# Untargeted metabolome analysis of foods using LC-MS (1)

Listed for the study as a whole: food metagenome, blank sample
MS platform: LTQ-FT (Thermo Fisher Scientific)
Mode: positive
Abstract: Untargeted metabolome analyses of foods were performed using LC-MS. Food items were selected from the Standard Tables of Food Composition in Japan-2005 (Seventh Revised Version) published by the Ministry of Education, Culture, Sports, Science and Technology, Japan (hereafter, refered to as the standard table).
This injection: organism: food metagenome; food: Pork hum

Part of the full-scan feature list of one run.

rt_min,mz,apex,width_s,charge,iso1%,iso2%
11.03,462.958,5.8e4,10,-,-,-
11.03,394.593,5.8e4,18,-,-,-
11.06,463.109,9.3e4,18,-,-,-
11.06,519.667,6.5e4,11,-,-,-
11.08,553.160,1.9e5,15,-,-,-
11.08,582.917,1.3e5,7,-,-,-
11.08,835.243,1.3e5,8,-,-,-
11.08,763.018,1.1e5,5,-,-,-
11.08,673.048,1.1e5,7,-,-,-
11.08,651.066,1.1e5,7,-,-,-
11.08,831.005,9.5e4,5,-,-,-
11.08,718.892,9.2e4,5,-,-,-
11.08,424.960,8.3e4,11,-,-,-
11.08,514.929,7.6e4,7,-,-,-
11.08,629.084,6.8e4,7,-,-,-
11.08,898.993,6.6e4,8,-,-,-
11.08,677.205,5.8e4,15,-,-,-
11.08,882.977,5.4e4,10,-,-,-
11.08,572.855,5.4e4,5,-,-,-
11.10,520.170,1.5e5,24,-,-,-
11.10,492.947,9.3e4,5,-,-,-
11.10,369.054,9.2e4,8,-,-,-
11.10,702.876,9.1e4,7,-,-,-
11.10,690.526,8.4e4,27,-,-,-
11.10,792.846,6.8e4,4,-,-,-
11.10,684.968,6.8e4,11,-,-,-
11.10,639.125,6.2e4,18,-,-,-
11.10,548.993,5.8e4,7,-,-,-
11.10,552.419,5.7e4,20,-,-,-
11.10,504.867,5.7e4,15,-,-,-
11.10,759.084,5.7e4,12,-,-,-
11.12,459.024,1.1e5,15,-,-,-
11.12,527.012,1.0e5,7,-,-,-
11.12,527.153,9.1e4,21,-,-,-
11.12,624.826,8.7e4,12,-,-,-
11.12,783.226,8.5e4,14,-,-,-
11.12,646.808,7.3e4,11,-,-,-
11.12,210.935,7.1e4,10,-,-,-
11.12,600.965,7.0e4,12,-,-,-
11.15,750.748,8.9e4,8,-,-,-
11.15,646.970,8.1e4,12,-,-,-
11.15,1015.349,8.0e4,10,-,-,-
11.15,810.893,7.9e4,11,-,-,-
11.15,840.721,6.7e4,8,-,-,-
11.15,946.867,6.2e4,8,-,-,-
11.15,930.853,6.1e4,7,-,-,-
11.15,879.043,5.7e4,11,-,-,-
11.15,228.117,5.6e4,8,-,-,-
11.15,714.957,5.4e4,11,-,-,-
11.17,398.882,1.4e5,11,-,-,-
11.17,586.828,1.2e5,11,-,-,-
11.17,862.864,1.1e5,10,-,-,-
11.17,712.752,8.7e4,7,-,-,-
11.17,502.825,7.9e4,6,-,-,-
11.17,1015.329,7.6e4,14,-,-,-
11.17,466.869,7.4e4,12,-,-,-
11.17,265.070,6.8e4,8,-,-,-
11.17,622.783,6.1e4,7,-,-,-
11.17,857.060,5.3e4,10,-,-,-
11.19,630.955,2.1e5,8,-,-,-
11.19,660.781,2.0e5,8,-,-,-
11.19,608.810,1.9e5,11,-,-,-
11.19,608.973,1.7e5,10,-,-,-
11.19,330.894,1.7e5,10,-,-,-
11.19,578.983,1.6e5,12,-,-,-
11.19,682.764,1.6e5,10,-,-,-
11.19,540.822,1.3e5,7,-,-,-
11.19,489.014,1.3e5,11,-,-,-
11.19,586.990,1.3e5,8,-,-,-
11.19,772.895,1.2e5,10,-,-,-
11.19,728.930,1.2e5,7,-,-,-
11.19,914.838,1.2e5,8,-,-,-
11.19,750.914,1.2e5,10,-,-,-
11.19,840.883,1.2e5,10,-,-,-
11.19,592.794,1.2e5,8,-,-,-
11.19,450.853,1.1e5,7,-,-,-
11.19,750.751,1.1e5,6,-,-,-
11.19,518.840,1.1e5,10,-,-,-
11.19,824.704,1.1e5,7,-,-,-
11.19,734.736,1.0e5,7,-,-,-
11.19,534.857,1.0e5,10,-,-,-
11.19,870.873,1.0e5,10,-,-,-
11.19,892.854,9.9e4,7,-,-,-
11.19,472.835,9.6e4,7,-,-,-
11.19,467.032,9.6e4,6,-,-,-
11.19,570.812,9.1e4,7,-,-,-
11.19,848.891,9.0e4,7,-,-,-
11.19,676.798,8.9e4,11,-,-,-
11.19,644.766,8.5e4,7,-,-,-
11.19,1012.813,8.3e4,7,-,-,-
11.19,706.949,8.1e4,7,-,-,-
11.19,210.935,7.4e4,8,-,-,-
11.19,652.936,6.9e4,10,-,-,-
11.19,786.706,6.8e4,6,-,-,-
11.19,804.928,6.7e4,11,-,-,-
11.19,802.723,6.4e4,8,-,-,-
11.19,565.009,6.2e4,7,-,-,-
11.19,420.863,6.2e4,10,-,-,-
11.19,1034.796,6.0e4,6,-,-,-
11.19,676.755,5.2e4,7,-,-,-
11.19,952.834,5.1e4,8,-,-,-
11.19,876.676,5.1e4,7,-,-,-
11.22,510.996,1.5e5,14,-,-,-
11.22,720.924,1.2e5,10,-,-,-
11.22,698.942,1.2e5,11,-,-,-
11.22,788.912,1.1e5,11,-,-,-
11.22,698.780,9.5e4,11,-,-,-
11.22,878.882,7.9e4,10,-,-,-
11.22,488.851,6.5e4,11,-,-,-
11.22,818.739,6.1e4,10,-,-,-
11.22,826.909,5.9e4,12,-,-,-
11.22,813.098,5.1e4,8,-,-,-
11.22,715.122,5.1e4,7,-,-,-
11.24,535.140,1.8e5,5,-,-,-
11.24,556.839,1.6e5,12,-,-,-
11.24,497.184,1.1e5,11,-,-,-
11.24,668.952,6.9e4,12,-,-,-
11.26,346.910,1.1e5,14,-,-,-
11.26,391.036,1.1e5,17,-,-,-
11.26,594.999,7.9e4,15,-,-,-
11.26,287.052,5.3e4,10,-,-,-
11.26,475.040,5.3e4,7,-,-,-
11.29,853.281,1.9e5,8,1,29,-
11.29,429.116,1.6e5,7,-,-,-
11.29,395.122,1.5e5,8,-,-,-
11.29,519.668,8.7e4,7,-,-,-
11.29,577.124,7.7e4,8,-,-,-
11.29,1109.701,7.4e4,27,-,-,-
11.29,584.970,6.0e4,4,-,-,-
11.29,617.143,5.5e4,8,-,-,-
11.31,655.141,1.9e5,8,-,-,-
11.31,407.052,1.5e5,7,-,-,-
11.31,691.227,1.5e5,15,-,-,-
11.31,329.036,9.1e4,13,-,-,-
11.31,1118.865,7.3e4,70,-,-,-
11.31,517.344,6.1e4,72,-,-,-
11.31,1381.010,5.3e4,18,-,-,-
11.33,553.160,1.6e5,8,-,-,-
11.33,835.243,1.3e5,10,-,-,-
11.33,768.259,1.1e5,11,-,-,-
11.33,677.205,9.8e4,6,-,-,-
11.33,643.210,9.8e4,11,-,-,-
11.33,284.910,8.7e4,6,-,-,-
11.33,603.128,7.6e4,8,-,-,-
11.33,533.182,5.9e4,10,-,-,-
11.36,613.828,5.6e4,14,-,-,-
11.36,216.923,5.1e4,10,-,-,-
11.38,386.995,8.9e4,11,-,-,-
11.38,586.729,8.2e4,7,-,-,-
11.38,512.941,6.7e4,7,-,-,-
11.38,630.854,5.7e4,7,-,-,-
11.38,388.992,5.5e4,7,-,-,-
11.38,817.171,5.1e4,7,-,-,-
11.40,444.953,9.5e4,7,-,-,-
11.40,680.782,9.3e4,7,-,-,-
11.40,620.826,8.9e4,10,-,-,-
11.40,460.783,7.5e4,11,-,-,-
11.40,622.823,7.4e4,9,-,-,-
11.40,560.871,6.6e4,9,-,-,-
11.40,518.741,6.2e4,9,-,-,-
11.40,334.837,6.1e4,10,-,-,-
11.40,520.738,5.6e4,6,-,-,-
11.43,562.868,1.0e5,10,-,-,-
11.43,568.668,8.2e4,11,-,-,-
11.43,504.909,8.2e4,7,-,-,-
11.43,392.795,7.9e4,10,-,-,-
11.43,626.627,7.3e4,10,-,-,-
11.43,576.700,7.0e4,10,-,-,-
11.43,564.864,6.9e4,9,-,-,-
11.43,634.659,6.7e4,10,-,-,-
11.43,510.710,6.6e4,8,-,-,-
11.43,446.951,6.3e4,10,-,-,-
11.43,578.697,5.8e4,9,-,-,-
11.43,502.912,5.7e4,7,-,-,-
11.43,506.906,5.6e4,8,-,-,-
11.43,692.617,5.4e4,7,-,-,-
11.45,566.671,1.0e5,10,-,-,-
11.45,508.713,9.1e4,10,-,-,-
11.45,450.754,6.1e4,8,-,-,-
11.45,636.655,5.6e4,11,-,-,-
11.45,390.798,5.5e4,11,-,-,-
11.45,500.681,5.5e4,8,-,-,-
11.48,440.725,7.6e4,8,-,-,-
11.48,584.643,7.1e4,10,-,-,-
11.48,558.639,6.6e4,7,-,-,-
11.48,647.088,5.4e4,13,-,-,-
11.48,742.544,5.1e4,7,-,-,-
11.50,587.133,1.5e5,14,1,28,40
11.50,530.177,7.1e4,7,-,-,-
11.50,645.091,6.9e4,14,-,-,-
11.50,456.699,6.1e4,7,-,-,-
11.50,264.852,5.8e4,6,-,-,-
11.50,498.684,5.6e4,10,-,-,-
11.50,684.586,5.2e4,6,-,-,-
11.50,382.767,5.1e4,10,-,-,-
11.52,705.047,7.0e4,8,-,-,-
11.52,713.079,5.7e4,10,-,-,-
11.52,703.050,5.1e4,10,-,-,-
11.57,597.161,1.1e5,12,-,-,-
11.57,600.953,1.0e5,7,-,-,-
11.57,265.111,9.4e4,5,-,-,-
11.57,655.120,8.6e4,13,-,-,-
11.57,501.010,8.6e4,14,-,-,-
11.57,558.967,8.3e4,5,-,-,-
11.57,551.024,8.1e4,5,-,-,-
11.57,608.985,8.1e4,5,-,-,-
11.57,674.885,5.4e4,7,-,-,-
11.59,629.225,1.9e5,5,-,-,-
11.59,483.038,1.5e5,7,-,-,-
11.59,540.997,1.5e5,4,-,-,-
11.59,493.067,1.5e5,5,-,-,-
11.59,542.994,1.3e5,5,-,-,-
11.59,296.066,1.1e5,7,-,-,-
11.59,499.012,1.1e5,5,-,-,-
11.59,451.082,9.8e4,5,-,-,-
11.59,485.035,9.4e4,5,-,-,-
11.59,624.957,9.1e4,5,-,-,-
11.59,751.769,8.8e4,28,-,-,-
11.59,616.926,8.5e4,4,-,-,-
11.59,611.602,6.1e4,106,-,-,-
11.59,598.956,6.0e4,7,-,-,-
11.59,394.589,5.3e4,10,-,-,-
11.61,607.244,1.9e5,7,-,-,-
11.61,837.200,1.6e5,5,-,-,-
11.61,545.148,1.6e5,10,-,-,-
11.61,885.130,1.1e5,5,-,-,-
11.61,561.631,9.0e4,79,-,-,-
11.61,1343.875,8.5e4,84,-,-,-
11.61,443.051,8.3e4,5,-,-,-
11.61,562.509,7.0e4,103,-,-,-
11.61,960.955,6.7e4,77,-,-,-
11.61,520.337,6.7e4,31,-,-,-
11.61,745.535,6.3e4,28,-,-,-
11.61,559.883,5.6e4,94,-,-,-
11.64,677.018,2.0e5,81,-,-,-
11.64,519.209,1.9e5,83,-,-,-
11.64,561.194,1.8e5,80,-,-,-
11.64,779.241,1.8e5,6,-,-,-
11.64,829.167,1.8e5,7,-,-,-
11.64,1122.353,1.8e5,27,-,-,-
11.64,560.320,1.7e5,81,-,-,-
11.64,1127.629,1.6e5,83,-,-,-
11.64,1125.867,1.4e5,28,-,-,-
11.64,846.066,1.4e5,78,-,-,-
11.64,241.130,1.4e5,10,-,-,-
11.64,365.105,1.3e5,8,-,-,-
11.64,481.132,1.3e5,84,-,-,-
11.64,845.142,1.3e5,6,-,-,-
11.64,552.130,1.2e5,7,-,-,-
11.64,976.204,1.1e5,6,-,-,-
11.64,613.810,1.1e5,14,-,-,-
11.64,518.461,1.1e5,81,-,-,-
11.64,613.688,9.9e4,83,-,-,-
11.64,845.073,9.4e4,88,-,-,-
11.64,559.449,9.4e4,81,-,-,-
11.64,560.756,9.1e4,75,-,-,-
11.64,841.122,8.7e4,77,-,-,-
11.64,947.238,8.5e4,4,-,-,-
11.64,593.228,8.4e4,8,-,-,-
11.64,564.718,7.3e4,27,-,-,-
11.64,840.140,7.2e4,78,-,-,-
11.64,519.584,7.2e4,48,2,66,-
11.64,481.776,6.1e4,83,-,-,-
11.64,552.431,6.0e4,17,-,-,-
11.64,844.082,5.8e4,27,-,-,-
11.64,450.786,5.7e4,47,-,-,-
11.64,241.128,5.6e4,8,-,-,-
11.64,564.274,5.0e4,76,-,-,-
11.66,959.673,2.0e5,102,-,-,-
11.66,1120.607,1.9e5,83,-,-,-
11.66,1124.107,1.7e5,83,-,-,-
11.66,675.747,1.6e5,81,-,-,-
11.66,673.218,1.6e5,83,-,-,-
11.66,847.062,1.4e5,72,-,-,-
11.66,839.161,1.3e5,77,-,-,-
11.66,518.835,1.2e5,79,-,-,-
11.66,362.165,1.0e5,8,-,-,-
11.66,871.291,9.5e4,11,1,54,-
11.66,674.480,9.0e4,78,-,-,-
11.66,918.245,8.9e4,6,-,-,-
11.66,1275.399,7.4e4,7,-,-,-
11.66,552.442,7.3e4,4,-,-,-
11.66,480.168,7.2e4,22,-,-,-
11.66,1129.404,6.9e4,23,-,-,-
11.66,640.199,6.8e4,11,-,-,-
11.66,896.264,6.6e4,6,-,-,-
11.68,258.108,1.3e5,10,-,-,-
11.68,836.270,1.3e5,8,-,-,-
11.68,889.281,1.2e5,8,1,66,-
11.68,858.251,1.1e5,7,-,-,-
11.68,1035.359,8.8e4,8,-,-,-
11.68,690.562,8.4e4,8,-,-,-
11.68,480.810,6.5e4,25,-,-,-
11.68,424.960,5.3e4,20,-,-,-
11.71,205.067,1.9e5,7,-,-,-
11.71,1289.987,1.7e5,11,2,92,-
11.71,492.167,1.5e5,13,-,-,-
11.71,424.966,5.7e4,8,-,-,-
11.71,749.419,5.6e4,103,-,-,-
11.73,464.197,1.3e5,11,-,-,-
11.73,1071.359,9.3e4,16,-,-,-
11.73,617.207,8.6e4,14,-,-,-
11.73,1399.518,7.8e4,13,2,129,-
11.73,547.185,6.2e4,11,-,-,-
11.73,725.211,6.2e4,21,-,-,-
11.73,836.255,6.2e4,11,-,-,-
11.73,1227.955,5.1e4,7,-,-,-
11.73,706.290,5.0e4,7,-,-,-
11.75,998.379,1.8e5,14,-,-,-
11.75,837.316,1.6e5,7,-,-,-
11.75,183.085,8.8e4,6,-,-,-
11.75,148.060,8.1e4,14,-,-,-
11.75,495.199,5.6e4,13,-,-,-
11.78,490.177,1.8e5,7,1,21,-
11.78,961.341,9.8e4,13,1,38,-
11.78,148.060,9.5e4,11,-,-,-
11.78,690.545,8.7e4,24,-,-,-
11.78,652.230,7.5e4,16,-,-,-
11.78,394.601,5.9e4,25,-,-,-
11.80,183.085,1.9e5,7,-,-,-
11.80,1352.522,1.6e5,10,2,81,-
11.80,851.325,1.2e5,19,1,34,-
11.80,1462.055,1.1e5,10,2,114,-
11.80,706.299,9.3e4,19,-,-,-
11.80,1109.725,6.9e4,10,-,-,-
11.82,1180.958,1.7e5,10,2,101,-
11.82,492.203,1.3e5,13,-,-,-
11.82,999.381,6.6e4,16,-,-,-
11.82,579.225,6.4e4,10,-,-,-
11.82,778.319,5.1e4,9,-,-,-
11.85,330.139,8.3e4,10,-,-,-
11.87,507.192,1.1e5,13,-,-,-
11.87,687.256,1.1e5,14,-,-,-
11.87,565.245,6.8e4,9,-,-,-
11.89,296.145,1.5e5,10,-,-,-
11.89,387.143,6.5e4,16,-,-,-
11.89,525.203,6.3e4,9,-,-,-
11.89,296.144,6.1e4,12,-,-,-
11.89,162.112,5.7e4,14,-,-,-
11.89,476.197,5.7e4,12,-,-,-
11.92,787.248,1.3e5,12,1,39,-
11.92,443.116,1.1e5,13,-,-,-
11.92,227.125,1.1e5,9,-,-,-
11.92,365.165,1.1e5,12,-,-,-
11.94,593.240,1.3e5,12,1,38,-
11.94,695.258,7.5e4,13,1,29,-
11.94,281.063,5.9e4,13,-,-,-
11.94,605.169,5.1e4,10,-,-,-
11.97,505.224,1.5e5,9,-,-,-
11.97,831.210,1.2e5,9,1,32,-
11.97,563.229,6.6e4,7,-,-,-
11.97,672.162,6.2e4,9,-,-,-
11.97,227.124,5.5e4,7,-,-,-
12.02,245.134,7.8e4,13,-,-,-
12.04,245.135,1.7e5,6,-,-,-
12.04,842.321,1.3e5,7,-,-,-
12.04,973.393,9.2e4,6,-,-,-
12.04,638.261,8.8e4,16,-,-,-
12.04,690.513,7.2e4,11,-,-,-
12.04,132.076,6.4e4,16,-,-,-
12.04,535.234,6.1e4,19,-,-,-
12.04,424.940,6.1e4,18,-,-,-
12.04,880.287,5.3e4,7,-,-,-
12.06,613.796,8.3e4,21,-,-,-
12.06,552.420,5.7e4,12,-,-,-
12.09,760.330,1.8e5,12,-,-,-
12.09,891.398,1.7e5,13,1,45,-
12.09,839.408,1.1e5,8,-,-,-
12.09,285.127,6.7e4,4,-,-,-
12.09,394.589,6.7e4,12,-,-,-
12.09,448.256,5.8e4,19,-,-,-
12.09,687.218,5.8e4,9,-,-,-
12.09,776.314,5.7e4,12,-,-,-
12.11,1022.467,1.7e5,10,1,35,-
12.11,610.561,1.6e5,15,-,-,-
12.11,1000.485,1.4e5,10,1,54,-
12.11,479.846,1.1e5,12,-,-,-
12.11,754.331,1.1e5,9,-,-,-
12.11,482.100,1.0e5,15,-,-,-
12.11,1025.023,9.5e4,6,-,-,-
12.11,787.920,9.3e4,6,2,146,-
12.11,483.070,8.7e4,97,-,-,-
12.11,904.945,8.6e4,8,2,113,-
12.11,482.423,7.9e4,16,-,-,-
12.11,450.503,7.5e4,96,-,-,-
12.11,732.879,7.5e4,9,2,72,-
12.11,828.419,7.1e4,8,-,-,-
12.11,1101.550,5.9e4,8,-,-,-
12.11,1036.014,5.9e4,9,-,-,-
12.11,957.120,5.2e4,95,-,-,-
12.11,1016.471,5.1e4,8,-,-,-
12.14,918.493,2.0e5,9,1,41,-
12.14,748.639,1.8e5,15,-,-,-
12.14,516.971,1.7e5,97,-,-,-
12.14,416.197,1.6e5,10,-,-,-
12.14,394.215,1.4e5,9,-,-,-
12.14,563.834,1.4e5,16,-,-,-
12.14,863.950,1.4e5,8,2,62,-
12.14,984.026,1.3e5,6,-,-,-
12.14,852.958,1.3e5,9,2,77,-
